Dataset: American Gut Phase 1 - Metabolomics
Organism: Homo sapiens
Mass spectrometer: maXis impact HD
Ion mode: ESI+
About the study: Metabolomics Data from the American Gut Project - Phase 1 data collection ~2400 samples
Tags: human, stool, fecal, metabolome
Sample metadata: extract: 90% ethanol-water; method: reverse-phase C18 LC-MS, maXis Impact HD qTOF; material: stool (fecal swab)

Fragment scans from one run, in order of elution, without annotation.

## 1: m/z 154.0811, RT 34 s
|mz|rel_int|
|---:|---:|
|110.035|999|
|124.997|198|
|128.043|258|
|130.977|345|
|137.042|267|
|139.988|310|
|154.083|784|

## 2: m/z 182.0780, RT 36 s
|mz|rel_int|
|---:|---:|
|97.967|36|
|119.048|144|
|123.043|260|
|136.074|999|
|137.079|49|
|141.955|83|
|147.042|80|
|159.968|160|
|165.054|754|
|166.057|30|
|182.081|662|

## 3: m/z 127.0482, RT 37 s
|mz|rel_int|
|---:|---:|
|80.992|93|
|84.959|191|
|102.970|70|
|109.044|98|
|112.973|75|
|116.970|133|
|120.981|61|
|127.050|999|

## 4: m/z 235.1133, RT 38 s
|mz|rel_int|
|---:|---:|
|86.093|632|
|87.098|734|
|110.071|978|
|111.076|999|
|115.957|428|
|132.092|591|
|146.057|550|
|153.130|469|
|171.032|550|
|174.077|367|
|196.916|428|
|199.954|999|
|204.053|448|
|205.041|509|
|207.055|632|
|210.969|387|
|212.948|509|
|214.203|326|
|217.109|693|

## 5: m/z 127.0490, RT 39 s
|mz|rel_int|
|---:|---:|
|82.026|57|
|84.959|670|
|86.096|140|
|99.001|72|
|102.970|72|
|127.050|999|

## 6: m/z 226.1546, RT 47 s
|mz|rel_int|
|---:|---:|
|93.069|60|
|120.013|88|
|128.947|88|
|159.970|82|
|163.943|88|
|168.107|110|
|173.041|113|
|176.987|66|
|179.048|101|
|179.953|72|
|181.094|126|
|181.940|101|
|185.969|104|
|197.081|82|
|199.015|66|
|202.948|85|
|204.984|135|
|207.986|60|
|209.129|292|
|224.136|135|
|226.153|999|

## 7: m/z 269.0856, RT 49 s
|mz|rel_int|
|---:|---:|
|113.962|72|
|116.066|122|
|126.052|78|
|133.976|75|
|136.064|119|
|137.044|999|
|138.045|89|
|139.043|98|
|144.920|86|
|153.046|81|
|160.999|63|
|179.017|66|
|186.968|63|
|198.950|75|
|199.108|54|
|200.019|57|
|204.875|54|
|207.016|51|
|210.096|54|
|220.100|98|

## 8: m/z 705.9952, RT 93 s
|mz|rel_int|
|---:|---:|
|84.079|54|
|90.091|54|
|228.976|56|
|236.931|66|
|288.939|82|
|316.814|45|
|351.962|47|
|368.726|47|
|473.747|52|
|520.742|52|
|554.876|45|
|571.346|54|
|598.832|45|
|602.012|115|
|615.080|52|
|622.973|40|
|623.999|56|
|628.965|68|
|640.451|42|
|643.565|80|
|643.639|82|
|644.008|999|
|645.019|82|
|645.999|49|
|647.713|59|
|657.963|71|
|658.785|85|
|670.406|96|

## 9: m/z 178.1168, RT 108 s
|mz|rel_int|
|---:|---:|
|115.999|263|
|119.049|999|
|123.967|154|
|126.960|236|
|132.009|172|
|138.962|309|
|159.950|281|

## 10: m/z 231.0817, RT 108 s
|mz|rel_int|
|---:|---:|
|132.903|89|
|133.087|53|
|159.010|127|
|162.968|55|
|208.975|80|
|231.083|999|

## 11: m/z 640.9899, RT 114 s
|mz|rel_int|
|---:|---:|
|85.050|812|
|159.064|937|
|196.855|562|
|290.935|781|
|331.928|718|
|356.980|624|
|363.121|562|
|386.145|874|
|393.969|687|
|435.978|905|
|451.156|531|
|502.814|812|
|507.197|999|
|523.044|718|
|602.029|531|
|620.112|656|
|621.265|781|
|624.109|500|
|636.603|812|
|639.202|656|

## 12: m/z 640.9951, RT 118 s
|mz|rel_int|
|---:|---:|
|247.925|541|
|248.989|541|
|263.033|354|
|279.140|333|
|294.045|520|
|308.993|541|
|316.941|375|
|365.860|603|
|368.941|603|
|369.095|416|
|424.441|479|
|434.301|395|
|445.918|500|
|512.526|375|
|517.998|375|
|546.524|375|
|554.906|458|
|557.924|500|
|580.399|603|
|581.127|500|
|593.793|395|
|593.957|354|
|602.027|375|
|603.020|541|
|609.798|583|
|609.858|603|
|622.040|354|
|640.996|999|

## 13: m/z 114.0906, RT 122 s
|mz|rel_int|
|---:|---:|
|90.946|307|
|114.091|999|

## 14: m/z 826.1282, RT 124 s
|mz|rel_int|
|---:|---:|
|116.040|59|
|170.056|64|
|188.069|459|
|205.100|243|
|336.919|84|
|415.974|67|
|417.658|59|
|422.959|59|
|444.965|109|
|455.987|115|
|463.973|81|
|474.522|98|
|475.989|64|
|510.859|84|
|516.113|81|
|558.018|62|
|568.043|73|
|583.047|62|
|600.704|62|
|617.947|64|
|622.028|999|
|623.035|193|
|641.183|73|
|644.023|62|
|728.812|62|
|756.040|78|
|780.709|67|
|805.896|59|

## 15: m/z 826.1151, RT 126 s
|mz|rel_int|
|---:|---:|
|156.040|54|
|185.977|45|
|188.069|266|
|189.077|72|
|205.096|124|
|206.102|93|
|212.921|59|
|219.976|42|
|249.056|42|
|264.925|45|
|287.948|122|
|368.950|44|
|393.018|42|
|416.000|70|
|443.976|54|
|458.402|51|
|459.872|45|
|520.001|94|
|540.005|168|
|597.178|47|
|622.027|999|
|623.035|100|
|656.392|66|
|665.015|68|
|705.228|65|
|747.032|52|
|766.676|52|
|779.013|73|

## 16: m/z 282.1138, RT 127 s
|mz|rel_int|
|---:|---:|
|83.084|83|
|110.071|645|
|123.078|777|
|124.087|999|
|125.082|155|
|141.111|67|
|144.042|95|
|162.040|65|
|167.094|74|
|172.081|69|
|180.985|74|
|193.057|51|
|195.108|51|
|204.114|90|
|205.113|72|
|218.071|67|
|221.141|116|
|230.958|51|
|236.992|86|
|249.125|88|
|253.070|62|
|253.110|178|
|254.115|125|
|257.975|60|
|264.121|53|
|265.150|67|
|266.251|58|
|282.111|201|

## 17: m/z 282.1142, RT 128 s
|mz|rel_int|
|---:|---:|
|110.070|321|
|119.087|41|
|122.072|39|
|123.079|999|
|124.086|550|
|125.091|152|
|137.065|33|
|137.086|45|
|138.064|97|
|139.145|37|
|144.044|35|
|147.119|53|
|154.053|34|
|177.112|49|
|178.098|37|
|191.140|34|
|193.129|33|
|194.949|44|
|208.063|38|
|215.086|60|
|221.142|113|
|239.143|35|
|241.123|46|
|253.109|167|
|254.117|112|
|264.105|56|
|271.040|46|
|282.112|200|

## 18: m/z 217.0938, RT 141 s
|mz|rel_int|
|---:|---:|
|84.957|59|
|118.055|95|
|127.995|74|
|130.069|107|
|130.998|125|
|132.077|83|
|137.051|68|
|144.058|51|
|144.080|999|
|154.928|65|
|171.006|68|
|171.090|71|
|174.993|51|
|177.114|65|
|193.947|113|
|199.152|77|
|215.100|95|

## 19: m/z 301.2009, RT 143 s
|mz|rel_int|
|---:|---:|
|89.058|222|
|133.085|254|
|177.113|125|
|195.123|41|
|221.138|33|
|283.174|999|
|284.177|139|

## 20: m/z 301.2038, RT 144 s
|mz|rel_int|
|---:|---:|
|89.059|317|
|90.062|42|
|133.085|250|
|177.111|99|
|187.107|49|
|239.149|31|
|283.175|999|
|284.180|116|

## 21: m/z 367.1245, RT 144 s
|mz|rel_int|
|---:|---:|
|77.035|134|
|145.018|83|
|157.033|89|
|173.935|83|
|174.058|89|
|177.929|66|
|183.063|69|
|187.086|69|
|189.044|69|
|199.180|101|
|207.056|191|
|209.153|95|
|229.188|69|
|233.073|164|
|248.046|60|
|251.084|69|
|270.054|60|
|277.092|95|
|278.094|83|
|294.056|107|
|309.156|63|
|321.121|999|
|321.224|69|
|322.117|98|
|339.219|69|
|343.902|86|
|359.667|122|
|365.192|63|

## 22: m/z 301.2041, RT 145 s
|mz|rel_int|
|---:|---:|
|86.097|55|
|89.058|323|
|116.063|56|
|117.096|37|
|125.093|41|
|126.971|37|
|133.085|306|
|140.070|31|
|177.112|76|
|282.101|31|
|283.175|999|
|284.177|138|
|291.867|32|

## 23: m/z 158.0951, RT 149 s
|mz|rel_int|
|---:|---:|
|81.067|55|
|106.990|72|
|107.951|82|
|114.974|115|
|115.025|107|
|115.962|65|
|116.020|90|
|117.865|55|
|125.002|60|
|130.065|57|
|130.083|67|
|136.932|85|
|138.950|57|
|141.074|112|
|143.072|351|
|158.095|999|

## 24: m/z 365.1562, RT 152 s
|mz|rel_int|
|---:|---:|
|305.159|93|
|306.161|44|
|363.161|999|
|365.160|155|

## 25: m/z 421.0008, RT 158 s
|mz|rel_int|
|---:|---:|
|116.964|83|
|120.007|76|
|126.052|90|
|153.063|108|
|170.095|69|
|187.034|83|
|193.095|69|
|201.005|114|
|213.057|146|
|219.110|76|
|221.012|323|
|222.144|114|
|236.018|135|
|237.025|87|
|237.973|87|
|238.982|270|
|240.984|194|
|256.933|118|
|260.176|90|
|271.005|101|
|298.951|80|
|308.987|80|
|347.140|83|
|375.201|73|
|384.142|94|
|418.914|97|
|419.004|999|
|421.000|652|

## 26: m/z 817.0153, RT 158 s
|mz|rel_int|
|---:|---:|
|163.014|31|
|221.016|63|
|223.016|42|
|238.985|96|
|416.996|97|
|417.991|67|
|418.491|35|
|419.003|999|
|420.006|144|
|421.000|689|
|422.006|85|
|422.995|209|

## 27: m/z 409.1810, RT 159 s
|mz|rel_int|
|---:|---:|
|74.934|56|
|86.096|61|
|119.080|41|
|129.048|56|
|140.055|66|
|143.016|49|
|165.007|51|
|170.085|66|
|171.094|53|
|180.078|51|
|220.998|56|
|224.105|80|
|227.188|56|
|234.053|53|
|251.098|78|
|286.092|56|
|316.012|63|
|337.172|44|
|349.183|202|
|363.188|53|
|371.244|53|
|375.271|49|
|384.236|53|
|393.178|63|
|407.130|53|
|407.186|496|
|407.239|68|
|409.185|999|

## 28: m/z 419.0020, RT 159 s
|mz|rel_int|
|---:|---:|
|85.027|44|
|104.990|46|
|145.004|61|
|146.008|43|
|146.952|35|
|163.012|288|
|165.011|39|
|182.993|111|
|201.001|85|
|201.994|38|
|202.985|38|
|218.058|43|
|218.997|41|
|221.019|106|
|236.975|70|
|238.983|144|
|240.977|59|
|255.021|44|
|290.924|42|
|290.967|57|
|290.996|45|
|296.145|45|
|318.000|133|
|326.983|81|
|327.981|38|
|391.049|43|
|417.007|40|
|419.001|999|

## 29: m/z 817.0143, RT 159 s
|mz|rel_int|
|---:|---:|
|219.015|45|
|221.017|92|
|238.983|117|
|240.978|86|
|415.999|42|
|416.993|68|
|417.992|70|
|419.004|999|
|420.004|138|
|420.953|33|
|421.000|963|
|422.008|144|
|423.001|280|
|615.998|36|
|617.007|46|

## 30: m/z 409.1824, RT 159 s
|mz|rel_int|
|---:|---:|
|349.179|85|
|407.187|999|
|409.184|248|
